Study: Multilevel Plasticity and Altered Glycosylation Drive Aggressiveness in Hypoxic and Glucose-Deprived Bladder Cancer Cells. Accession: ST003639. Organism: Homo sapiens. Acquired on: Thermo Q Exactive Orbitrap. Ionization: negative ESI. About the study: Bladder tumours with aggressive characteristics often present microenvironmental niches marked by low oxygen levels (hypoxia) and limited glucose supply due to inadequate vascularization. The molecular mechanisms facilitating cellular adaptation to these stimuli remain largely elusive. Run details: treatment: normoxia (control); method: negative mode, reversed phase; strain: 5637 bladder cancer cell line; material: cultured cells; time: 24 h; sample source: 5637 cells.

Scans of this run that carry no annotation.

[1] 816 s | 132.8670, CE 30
msms = [(63.9914, 3), (65.9970, 3), (68.9946, 50), (77.0136, 3), (90.0087, 6), (97.0798, 2), (99.8877, 2), (105.0196, 3), (106.0038, 6), (112.9846, 20), (115.0034, 3), (115.9199, 36), (132.8671, 100)]

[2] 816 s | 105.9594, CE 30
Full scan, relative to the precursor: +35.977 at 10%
msms = [(65.0133, 19), (72.9127, 4), (105.9594, 100)]

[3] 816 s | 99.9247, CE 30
msms = [(57.0689, 1), (72.0749, 1), (99.9248, 100)]

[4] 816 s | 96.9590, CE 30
msms = [(56.9511, 1), (79.9561, 6), (96.9591, 100)]

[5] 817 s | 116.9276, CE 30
msms = [(66.0086, 15), (90.0086, 3), (99.9248, 26), (100.9249, 3), (116.9277, 100)]

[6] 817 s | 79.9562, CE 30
msms = [(79.9562, 100)]

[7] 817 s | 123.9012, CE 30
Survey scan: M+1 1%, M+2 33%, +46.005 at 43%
msms = [(65.9972, 10), (79.9561, 5), (94.9798, 13), (96.0193, 28), (96.9591, 10), (106.9797, 3), (111.0747, 2), (112.0633, 2), (123.9012, 100)]

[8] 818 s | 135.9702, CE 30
msms = [(65.0134, 8), (65.9973, 3), (66.0085, 9), (80.9639, 4), (87.9992, 3), (93.0196, 8), (109.0507, 3), (109.9411, 100), (135.9702, 23)]

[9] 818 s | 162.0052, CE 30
msms = [(61.9871, 15), (66.0085, 49), (115.9198, 100), (116.9199, 9), (118.0150, 70), (118.9917, 7), (125.8987, 5), (127.8966, 2), (134.0464, 2)]

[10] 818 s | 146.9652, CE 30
msms = [(57.9745, 6), (61.9871, 100)]

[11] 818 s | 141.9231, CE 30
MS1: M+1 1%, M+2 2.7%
msms = [(99.9248, 100), (100.9249, 7), (109.9331, 12), (141.9234, 7)]

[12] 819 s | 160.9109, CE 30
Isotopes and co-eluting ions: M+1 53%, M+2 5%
msms = [(61.9870, 2), (66.0086, 26), (90.0086, 13), (115.9198, 82), (116.9197, 14), (116.9277, 9), (117.9178, 13), (118.0150, 40), (123.9012, 12), (125.8990, 21), (133.0514, 2), (134.0351, 4), (134.0463, 6), (142.9240, 2), (160.9109, 100)]

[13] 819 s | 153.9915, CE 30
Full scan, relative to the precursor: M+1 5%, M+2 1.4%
msms = [(65.9135, 4), (66.0085, 8), (85.0032, 76), (87.9994, 100), (96.9590, 9), (102.0302, 4), (103.9945, 6), (111.0390, 4), (127.0254, 91), (153.9917, 83)]

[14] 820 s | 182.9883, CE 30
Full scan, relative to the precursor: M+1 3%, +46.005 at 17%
msms = [(68.9946, 60), (112.9847, 100)]

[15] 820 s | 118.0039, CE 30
msms = [(66.0086, 100), (100.9249, 6), (118.0040, 15)]

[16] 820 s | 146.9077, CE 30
msms = [(57.9745, 6), (61.9871, 100), (146.9078, 3)]

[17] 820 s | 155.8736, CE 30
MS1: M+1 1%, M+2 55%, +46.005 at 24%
msms = [(57.9745, 100), (62.9589, 2), (66.0085, 3), (77.0055, 20), (79.9564, 3), (80.9642, 28), (85.0033, 29), (89.0234, 3), (93.0003, 5), (96.9593, 4), (108.9894, 5), (113.9253, 13), (155.8738, 85)]

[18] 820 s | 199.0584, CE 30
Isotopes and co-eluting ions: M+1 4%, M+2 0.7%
msms = [(61.9871, 100), (165.2132, 4)]

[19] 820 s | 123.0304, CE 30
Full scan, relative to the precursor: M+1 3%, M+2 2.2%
msms = [(51.0805, 3), (64.0054, 5), (79.9560, 9), (94.9796, 6), (96.0193, 100), (97.0236, 3)]

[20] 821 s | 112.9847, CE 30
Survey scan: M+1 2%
msms = [(68.9945, 100), (95.9514, 5), (112.9846, 4)]

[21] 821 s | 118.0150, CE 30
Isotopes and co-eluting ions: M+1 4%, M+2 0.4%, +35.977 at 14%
msms = [(66.0085, 100), (100.9250, 8), (118.0153, 72)]

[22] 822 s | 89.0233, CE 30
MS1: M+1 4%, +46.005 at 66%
msms = [(50.4163, 4), (56.9131, 3), (67.2296, 5), (77.4130, 5), (77.5220, 5), (86.2773, 5), (89.0233, 100)]

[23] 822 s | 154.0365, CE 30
msms = [(66.0085, 8), (85.0032, 66), (86.8877, 3), (87.9993, 100), (96.9591, 6), (103.9947, 5), (127.0253, 78), (154.0372, 4)]

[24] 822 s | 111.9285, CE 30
msms = [(63.9613, 8), (68.9946, 100), (79.9563, 13), (95.9513, 8), (111.9286, 8)]

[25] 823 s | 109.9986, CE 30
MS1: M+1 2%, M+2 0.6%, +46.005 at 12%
msms = [(65.9975, 2), (66.0085, 4), (75.9479, 2), (99.9248, 3), (109.9987, 100)]

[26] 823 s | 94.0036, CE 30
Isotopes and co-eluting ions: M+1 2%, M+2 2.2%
msms = [(52.9588, 9), (65.9973, 17), (66.0085, 16), (67.0007, 11), (79.9562, 45), (82.9899, 12), (86.8653, 10), (94.0037, 100)]

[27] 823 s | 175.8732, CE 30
msms = [(79.9562, 4), (95.9157, 100)]

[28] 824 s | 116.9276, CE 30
msms = [(66.0085, 16), (70.9932, 1), (73.0281, 1), (90.0087, 4), (99.9248, 25), (100.9248, 3), (116.9276, 100)]

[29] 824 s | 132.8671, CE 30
msms = [(53.9357, 2), (65.9972, 3), (68.9945, 56), (77.0135, 3), (78.0085, 2), (90.0089, 4), (97.9304, 2), (106.0040, 9), (106.0399, 2), (112.9845, 21), (115.0030, 2), (115.9199, 35), (132.8671, 100)]

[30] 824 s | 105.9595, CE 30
msms = [(61.9869, 4), (65.0132, 17), (105.9595, 100)]

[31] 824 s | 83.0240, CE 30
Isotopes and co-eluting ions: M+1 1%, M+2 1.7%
msms = [(66.9581, 3), (70.0068, 2), (83.0240, 100)]

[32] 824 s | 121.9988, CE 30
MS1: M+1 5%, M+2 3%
msms = [(61.9871, 94), (79.9562, 14), (94.9799, 12), (96.0193, 100)]

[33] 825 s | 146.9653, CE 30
msms = [(57.9745, 7), (61.9871, 100)]

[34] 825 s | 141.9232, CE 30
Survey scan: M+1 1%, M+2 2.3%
msms = [(99.9248, 100), (100.9248, 7), (109.9330, 11), (141.9231, 7)]

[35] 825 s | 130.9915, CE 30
msms = [(61.9871, 100), (130.9915, 3)]

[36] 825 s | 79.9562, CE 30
msms = [(79.9562, 100)]

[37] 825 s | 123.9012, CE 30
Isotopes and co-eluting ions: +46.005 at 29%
msms = [(62.0237, 2), (65.9974, 6), (79.9564, 8), (94.9799, 13), (96.0193, 28), (96.9592, 11), (106.9805, 2), (123.9013, 100)]

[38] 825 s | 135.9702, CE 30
msms = [(65.0133, 6), (65.9973, 3), (66.0086, 7), (80.9639, 4), (87.9992, 3), (93.0196, 7), (109.9411, 100), (135.9703, 20)]

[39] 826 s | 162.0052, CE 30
msms = [(61.9871, 15), (66.0085, 45), (115.9199, 100), (116.9196, 8), (118.0151, 72), (118.9917, 5), (125.8995, 4)]

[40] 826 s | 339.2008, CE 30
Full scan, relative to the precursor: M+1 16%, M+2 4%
msms = [(56.0137, 5), (140.1845, 6), (165.1959, 6), (183.0127, 9), (257.0579, 5), (335.3930, 6), (339.2008, 100)]

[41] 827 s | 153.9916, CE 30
msms = [(50.0766, 3), (66.0085, 15), (85.0032, 60), (87.9993, 100), (96.9591, 9), (102.0296, 4), (103.9945, 7), (127.0253, 91), (153.9916, 78)]

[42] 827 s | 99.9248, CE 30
msms = [(50.4350, 1), (53.4451, 1), (56.6466, 1), (66.4719, 1), (80.9944, 2), (95.6317, 1), (99.9248, 100)]

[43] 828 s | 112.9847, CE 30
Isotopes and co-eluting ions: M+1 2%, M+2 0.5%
msms = [(68.9946, 100), (95.9513, 3), (112.9849, 3)]

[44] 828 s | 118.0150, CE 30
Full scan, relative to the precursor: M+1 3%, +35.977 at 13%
msms = [(66.0086, 100), (100.9251, 8), (118.0152, 67)]

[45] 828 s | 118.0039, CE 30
msms = [(66.0086, 100), (100.9248, 6), (118.0039, 16)]

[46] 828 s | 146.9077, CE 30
msms = [(57.9745, 5), (61.9871, 100), (146.9075, 3)]

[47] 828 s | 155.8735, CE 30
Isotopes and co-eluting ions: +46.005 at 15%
msms = [(57.9745, 100), (60.9291, 3), (66.0083, 4), (77.0053, 17), (80.9642, 39), (85.0033, 35), (93.0005, 3), (96.9590, 7), (108.9896, 11), (113.9254, 7), (133.9030, 3), (155.8737, 97)]

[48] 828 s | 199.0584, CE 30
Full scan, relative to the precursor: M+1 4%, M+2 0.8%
msms = [(61.9871, 100), (87.1247, 2), (118.0034, 2), (144.1056, 2)]

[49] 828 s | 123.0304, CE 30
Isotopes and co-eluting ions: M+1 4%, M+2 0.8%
msms = [(64.0055, 3), (65.9973, 9), (79.9562, 16), (94.9798, 8), (96.0193, 100)]

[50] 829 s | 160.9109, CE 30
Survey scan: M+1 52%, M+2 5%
msms = [(61.9871, 2), (65.0132, 3), (66.0085, 29), (90.0086, 12), (96.9590, 2), (115.9198, 87), (116.9197, 13), (116.9278, 11), (117.9179, 13), (118.0150, 47), (123.9011, 9), (125.8991, 22), (134.0356, 2), (134.0462, 10), (142.9240, 3), (160.9110, 100)]

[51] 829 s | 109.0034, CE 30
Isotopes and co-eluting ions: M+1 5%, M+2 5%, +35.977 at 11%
msms = [(65.0133, 76), (66.0086, 100), (67.0289, 35), (81.9922, 96), (109.0035, 77)]

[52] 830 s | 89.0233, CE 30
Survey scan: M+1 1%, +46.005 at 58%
msms = [(58.0527, 5), (82.4817, 5), (89.0235, 100)]

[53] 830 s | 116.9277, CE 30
msms = [(66.0085, 13), (90.0089, 4), (99.9248, 27), (100.9247, 2), (116.9276, 100)]

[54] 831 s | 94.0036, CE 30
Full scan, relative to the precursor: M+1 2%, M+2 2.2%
msms = [(57.0806, 8), (65.9973, 8), (66.0086, 13), (67.0005, 20), (79.9561, 45), (94.0037, 100)]

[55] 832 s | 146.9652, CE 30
msms = [(57.9745, 7), (61.9871, 100)]

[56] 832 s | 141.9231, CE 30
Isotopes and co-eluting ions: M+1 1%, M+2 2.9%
msms = [(99.9248, 100), (100.9249, 7), (109.9331, 12), (141.9231, 8)]

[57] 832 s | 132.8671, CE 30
msms = [(65.9972, 2), (68.9946, 54), (71.0125, 3), (77.0133, 3), (90.0086, 3), (105.0196, 2), (106.0041, 5), (112.9845, 18), (115.0029, 4), (115.9198, 37), (132.8671, 100)]

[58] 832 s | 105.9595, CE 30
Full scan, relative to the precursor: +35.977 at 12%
msms = [(65.0131, 12), (96.1256, 2), (105.9595, 100)]

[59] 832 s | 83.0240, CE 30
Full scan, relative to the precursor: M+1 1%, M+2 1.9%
msms = [(52.0472, 2), (66.9580, 4), (83.0239, 100)]

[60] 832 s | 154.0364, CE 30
msms = [(63.0761, 3), (66.0084, 10), (85.0033, 71), (87.9994, 98), (96.9591, 7), (102.0300, 6), (127.0254, 100), (141.0733, 5)]

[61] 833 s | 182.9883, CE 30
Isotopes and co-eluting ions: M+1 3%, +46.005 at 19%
msms = [(68.9945, 56), (112.9846, 100)]

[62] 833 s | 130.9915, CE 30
msms = [(61.9872, 100), (130.9917, 4)]

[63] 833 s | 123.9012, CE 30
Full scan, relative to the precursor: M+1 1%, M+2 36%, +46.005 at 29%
msms = [(58.9544, 2), (61.9870, 2), (65.9971, 9), (79.9562, 9), (89.9643, 2), (94.9800, 12), (96.0191, 24), (96.9591, 14), (123.9012, 100)]
